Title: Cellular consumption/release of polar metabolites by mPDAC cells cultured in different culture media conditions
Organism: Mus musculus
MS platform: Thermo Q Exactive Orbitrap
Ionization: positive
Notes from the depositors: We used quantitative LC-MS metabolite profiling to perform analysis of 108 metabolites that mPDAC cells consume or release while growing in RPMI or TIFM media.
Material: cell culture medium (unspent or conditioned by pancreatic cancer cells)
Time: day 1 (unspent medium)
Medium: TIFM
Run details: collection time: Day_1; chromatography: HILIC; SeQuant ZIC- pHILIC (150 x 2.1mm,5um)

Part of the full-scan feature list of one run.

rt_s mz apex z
211 109.124 3.3e5 -
211 180.125 3.3e5 -
211 247.167 2.7e5 -
211 302.197 2.6e5 -
211 276.181 2.6e5 -
211 262.144 2.2e5 -
211 230.141 2.2e5 -
211 165.106 1.8e5 -
211 100.076 1.5e5 -
212 79.042 9.7e5 -
212 125.071 9.2e5 -
212 261.122 8.6e5 -
212 208.155 8.5e5 -
212 361.188 6.8e5 -
212 162.114 6.2e5 -
212 127.087 5.8e5 -
212 252.108 5.0e5 -
212 310.132 4.7e5 -
212 78.034 4.5e5 -
212 204.124 3.9e5 -
212 84.059 3.6e5 -
212 283.123 3.4e5 -
212 127.069 3.3e5 -
212 865.307 3.2e5 -
212 460.391 3.2e5 -
212 89.071 3.1e5 -
212 256.132 3.0e5 -
212 104.107 2.9e5 -
212 159.556 2.8e5 -
212 117.447 2.7e5 -
212 220.150 2.7e5 -
212 91.113 2.6e5 -
212 194.082 2.6e5 -
212 586.863 2.3e5 -
212 274.202 2.2e5 -
212 293.157 2.2e5 -
212 237.908 2.2e5 -
212 132.102 2.1e5 -
212 216.160 2.1e5 -
212 85.067 2.1e5 -
212 165.626 2.1e5 -
212 184.731 2.1e5 -
212 301.950 2.0e5 -
212 104.427 2.0e5 -
212 228.124 2.0e5 -
212 108.151 1.9e5 -
212 413.108 1.9e5 -
212 133.073 1.9e5 -
212 119.963 1.9e5 -
212 121.900 1.8e5 -
212 245.196 1.8e5 -
212 250.989 1.8e5 -
212 374.172 1.8e5 -
212 360.180 1.7e5 -
212 115.618 1.7e5 -
212 192.274 1.7e5 -
212 384.582 1.7e5 -
212 90.043 1.7e5 -
212 506.438 1.7e5 -
212 119.329 1.7e5 -
212 89.217 1.6e5 -
212 102.889 1.6e5 -
212 98.823 1.5e5 -
212 113.241 1.5e5 -
212 173.117 1.5e5 -
212 205.904 1.4e5 -
212 92.482 1.4e5 -
212 402.359 1.4e5 -
212 200.165 1.4e5 -
212 72.399 1.2e5 -
212 86.420 1.2e5 -
212 96.045 1.1e5 -
212 74.852 1.1e5 -
213 129.069 7.7e5 -
213 119.061 7.2e5 -
213 80.050 6.7e5 -
213 159.499 6.1e5 -
213 129.061 5.9e5 -
213 129.084 5.6e5 -
213 132.077 5.2e5 -
213 102.093 4.8e5 -
213 274.275 3.4e5 -
213 523.461 3.2e5 -
213 129.066 3.0e5 -
213 424.009 3.0e5 -
213 159.439 2.9e5 -
213 256.782 2.7e5 -
213 305.304 2.6e5 -
213 350.416 2.6e5 -
213 314.181 2.6e5 -
213 216.328 2.6e5 -
213 186.088 2.6e5 -
213 344.317 2.5e5 -
213 208.065 2.4e5 -
213 294.448 2.3e5 -
213 168.776 2.2e5 -
213 662.500 2.2e5 -
213 168.139 2.1e5 -
213 80.151 2.1e5 -
213 188.445 2.1e5 -
213 250.888 2.1e5 -
213 246.171 2.0e5 -
213 638.337 2.0e5 -
213 146.713 2.0e5 -
213 128.710 1.9e5 -
213 212.150 1.9e5 -
213 440.386 1.9e5 -
213 159.114 1.8e5 -
213 145.097 1.8e5 -
213 197.557 1.8e5 -
213 94.785 1.8e5 -
213 424.364 1.8e5 -
213 97.534 1.8e5 -
213 238.181 1.8e5 -
213 130.865 1.7e5 -
213 149.338 1.7e5 -
213 237.124 1.7e5 -
213 162.562 1.7e5 -
213 211.764 1.7e5 -
213 208.119 1.7e5 -
213 158.093 1.6e5 -
213 232.648 1.6e5 -
213 184.108 1.5e5 -
213 81.562 1.4e5 -
213 283.166 1.4e5 -
213 260.129 1.3e5 -
213 98.838 1.2e5 -
213 121.252 1.1e5 -
214 170.093 7.3e5 -
214 161.093 6.6e5 -
214 174.117 3.3e5 -
214 246.157 2.6e5 -
214 662.515 2.4e5 -
214 136.106 1.8e5 -
214 235.119 1.7e5 -
214 192.271 1.5e5 -
214 294.443 1.5e5 -
214 88.783 1.4e5 -
214 201.665 1.3e5 -
214 240.171 1.1e5 -
214 144.157 1.1e5 -
214 287.218 1.0e5 -
215 130.159 9.6e5 -
215 339.346 5.3e5 -
215 176.113 2.7e5 -
215 166.109 2.5e5 -
215 92.089 2.3e5 -
215 210.088 1.2e5 -
217 120.102 3.5e5 -
217 195.067 1.6e5 -
217 334.999 1.3e5 -
218 520.511 9.6e4 -
218 164.092 8.1e4 -
218 198.113 6.9e4 -
219 103.956 2.6e5 -
219 144.066 1.7e5 -
219 825.714 7.6e4 -
219 145.980 7.1e4 -
219 200.076 6.9e4 -
219 304.372 6.3e4 -
219 386.328 5.7e4 -
219 502.376 5.7e4 -
219 183.102 4.2e4 -
219 208.134 3.9e4 -
220 233.916 4.7e5 -
220 235.914 3.5e5 -
220 130.087 1.2e5 -
220 590.428 1.1e5 1
220 209.123 1.0e5 -
220 174.105 9.8e4 -
220 634.453 8.2e4 -
220 213.160 7.0e4 -
220 796.681 6.6e4 -
220 168.947 6.5e4 -
220 228.233 5.2e4 -
220 212.165 4.8e4 -
220 376.343 4.6e4 -
221 247.109 2.3e5 -
221 134.082 1.7e5 -
221 232.155 8.8e4 -
221 157.170 6.9e4 -
221 199.108 4.9e4 -
221 830.749 3.9e4 -
221 214.144 3.9e4 -
221 192.139 3.8e4 -
223 281.150 8.2e5 1
223 360.363 4.5e4 -
223 173.093 4.2e4 -
224 144.977 5.7e4 -
224 813.716 4.1e4 -
224 385.326 3.8e4 -
225 205.065 5.9e4 -
226 170.118 1.6e5 -
226 190.119 5.3e4 -
226 171.121 4.3e4 -
226 144.989 3.8e4 -
228 188.129 2.5e5 -
228 146.103 2.1e5 -
228 270.156 1.5e5 -
228 253.129 7.0e4 -
